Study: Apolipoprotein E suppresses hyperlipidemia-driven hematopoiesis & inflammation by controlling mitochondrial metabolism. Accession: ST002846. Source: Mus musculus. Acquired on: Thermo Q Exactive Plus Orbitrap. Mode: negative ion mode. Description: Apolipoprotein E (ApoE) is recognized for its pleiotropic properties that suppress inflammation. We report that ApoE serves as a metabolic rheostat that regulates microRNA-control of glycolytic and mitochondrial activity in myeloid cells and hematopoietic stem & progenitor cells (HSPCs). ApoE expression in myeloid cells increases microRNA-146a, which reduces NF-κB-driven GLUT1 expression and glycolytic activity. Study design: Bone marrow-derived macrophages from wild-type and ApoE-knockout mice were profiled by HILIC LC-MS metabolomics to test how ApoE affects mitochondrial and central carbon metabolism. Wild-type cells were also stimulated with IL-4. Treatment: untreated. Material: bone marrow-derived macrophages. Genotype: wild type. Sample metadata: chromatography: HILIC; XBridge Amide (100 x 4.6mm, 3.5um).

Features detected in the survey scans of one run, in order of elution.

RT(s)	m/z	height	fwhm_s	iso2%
682	293.974	1.4e5	10	-
682	299.007	1.3e5	7	-
682	222.062	1.3e5	10	-
682	104.035	1.3e5	42	-
682	323.117	1.2e5	5	-
682	132.071	1.2e5	8	-
682	421.077	1.2e5	10	-
682	415.997	1.0e5	10	-
682	201.038	9.9e4	13	-
682	123.012	8.9e4	7	-
682	282.102	8.4e4	7	-
682	299.081	7.3e4	10	-
684	215.015	1.1e6	28	-
684	141.076	6.4e5	7	-
684	287.050	5.1e5	7	-
684	251.989	4.0e5	8	-
684	331.014	3.8e5	10	-
684	323.045	2.6e5	13	-
684	422.150	2.5e5	13	-
684	211.971	2.5e5	10	-
684	168.067	2.5e5	28	-
684	197.093	2.4e5	20	-
684	144.067	2.3e5	20	-
684	343.044	2.2e5	7	-
684	189.989	2.1e5	10	-
684	413.018	2.1e5	7	-
684	303.034	2.0e5	8	-
684	495.020	1.9e5	7	-
684	227.065	1.5e5	25	-
684	577.024	1.4e5	7	-
684	310.141	1.3e5	17	-
684	186.077	1.3e5	10	-
684	345.042	1.2e5	10	-
684	186.039	1.1e5	12	-
684	318.069	9.8e4	8	-
684	89.044	9.6e4	86	-
684	239.104	8.9e4	18	-
684	119.025	8.7e4	33	-
684	126.056	8.6e4	15	-
684	219.088	8.3e4	7	-
684	375.978	7.2e4	8	-
686	215.033	1.1e6	12	36
686	301.141	3.1e5	15	-
686	132.025	2.5e5	10	-
686	415.103	2.4e5	10	-
686	333.993	2.0e5	12	-
686	395.150	1.9e5	17	-
686	132.188	1.9e5	7	-
686	114.020	1.6e5	13	-
686	337.096	1.3e5	12	-
686	137.028	1.3e5	12	-
686	437.086	1.2e5	8	-
686	241.120	1.0e5	13	-
686	250.093	1.0e5	27	-
686	403.557	8.9e4	10	-
686	172.062	8.3e4	12	-
686	117.001	7.6e4	23	-
686	268.130	7.2e4	15	-
686	335.129	6.6e4	15	-
686	336.964	6.0e4	44	-
686	119.170	5.2e4	37	-
687	376.102	5.7e5	12	-
687	180.038	3.2e5	25	-
687	379.087	9.4e4	10	-
687	458.105	8.8e4	10	-
687	230.007	8.7e4	10	-
687	247.971	8.0e4	12	-
687	141.048	6.1e4	27	-
689	160.061	2.5e5	13	-
689	148.062	9.0e4	25	-
689	332.097	6.7e4	8	-
691	390.103	1.1e5	15	-
691	272.054	9.5e4	12	-
691	412.085	8.8e4	12	-
691	123.012	7.4e4	12	-
691	89.199	5.7e4	22	-
692	308.099	6.9e5	15	-
692	127.051	8.6e4	52	-
692	330.081	8.4e4	12	-
692	264.109	7.9e4	13	-
692	141.670	5.0e4	10	-
694	124.008	3.3e5	38	-
694	143.992	2.3e5	22	-
694	141.039	1.5e5	23	-
694	82.003	1.4e5	18	-
694	96.009	5.7e4	50	-
694	223.082	5.1e4	34	-
694	296.953	4.2e4	13	-
695	145.062	2.8e5	54	-
695	163.025	2.4e5	15	-
695	254.961	1.5e5	38	-
695	114.936	1.5e5	20	-
695	381.010	6.2e4	12	-
695	348.134	5.2e4	39	-
697	254.991	2.2e5	8	-
697	152.002	8.6e4	22	-
697	141.054	8.3e4	5	-
697	142.041	8.3e4	13	-
697	76.970	7.5e4	30	-
697	274.105	7.1e4	8	-
697	314.982	5.2e4	29	-
697	276.973	5.1e4	8	-
697	235.974	4.8e4	49	-
697	322.995	4.6e4	13	-
699	140.972	4.9e5	13	-
699	120.038	4.6e5	15	-
699	141.063	4.4e5	18	-
699	351.079	7.7e4	10	-
699	155.203	6.2e4	10	-
699	154.052	4.9e4	39	-
699	160.908	4.8e4	77	-
701	269.076	2.1e5	10	-
701	386.034	6.0e4	8	-
701	88.851	5.9e4	12	-
702	247.094	6.2e5	12	-
702	277.096	3.2e5	35	-
702	346.056	3.2e5	13	-
702	158.911	1.2e5	18	-
702	280.021	1.0e5	8	-
702	143.036	5.5e4	17	-
702	191.108	5.4e4	37	-
702	154.037	4.9e4	34	-
702	207.051	4.2e4	8	-
704	321.131	5.9e5	13	-
704	258.039	3.0e5	12	-
704	135.030	8.6e4	61	-
704	428.060	8.4e4	12	-
704	279.093	8.4e4	37	-
704	137.028	5.9e4	37	-
704	127.015	5.6e4	70	-
704	159.103	4.8e4	51	-
704	239.998	4.7e4	24	-
706	170.047	1.3e5	32	-
706	134.976	1.3e5	12	-
706	217.083	1.3e5	12	-
706	122.025	9.0e4	85	-
706	146.966	8.4e4	27	-
706	119.031	7.3e4	32	-
706	239.065	5.7e4	7	-
706	140.902	5.4e4	12	-
707	225.099	9.4e5	13	-
707	88.988	7.2e5	5	-
707	304.116	1.6e5	12	-
707	156.044	5.3e4	25	-
709	149.009	3.9e5	12	-
709	125.899	6.5e4	27	-
709	275.018	4.5e4	29	-
709	278.100	4.3e4	17	-
711	170.991	4.5e5	22	-
711	141.367	4.3e5	10	-
711	99.006	3.2e5	101	-
711	140.958	2.7e5	7	-
711	389.118	2.2e5	13	-
711	361.055	2.0e5	25	-
711	252.994	1.5e5	19	-
711	274.976	1.1e5	19	-
711	346.118	7.1e4	42	-
711	118.766	7.0e4	47	-
711	88.850	5.8e4	35	-
711	236.078	4.6e4	30	-
711	290.080	4.3e4	22	-
712	61.988	8.7e5	24	-
712	118.051	3.7e5	61	-
712	219.563	2.0e5	10	-
712	141.800	1.0e5	20	-
712	356.980	8.4e4	17	-
712	440.133	7.1e4	8	-
712	471.121	5.3e4	17	-
712	331.063	5.2e4	18	-
712	60.993	4.3e4	15	-
714	171.007	1.1e6	13	-
714	203.068	2.2e5	12	-
714	558.066	8.1e4	12	-
714	165.041	5.1e4	50	-
716	114.936	1.3e5	13	-
716	225.049	7.4e4	13	-
716	89.022	6.7e4	27	-
716	365.074	6.3e4	10	-
716	195.051	5.8e4	58	-
716	193.036	4.3e4	24	-
717	293.029	9.2e5	24	-
717	141.192	4.3e5	12	-
717	374.077	1.7e5	12	-
717	253.010	1.6e5	12	-
717	363.052	9.3e4	22	-
717	121.944	8.3e4	30	-
717	396.059	7.4e4	13	-
717	278.011	5.4e4	48	-
717	179.020	5.2e4	8	-
719	140.669	7.0e5	8	-
719	295.026	3.9e5	24	-
719	140.971	3.0e5	8	-
719	94.925	2.1e5	39	-
719	125.900	1.1e5	32	-
719	125.000	9.9e4	24	-
719	294.028	9.5e4	24	-
719	140.241	8.3e4	15	-
719	233.078	6.4e4	10	-
719	343.092	5.3e4	8	-
719	431.098	4.2e4	7	-
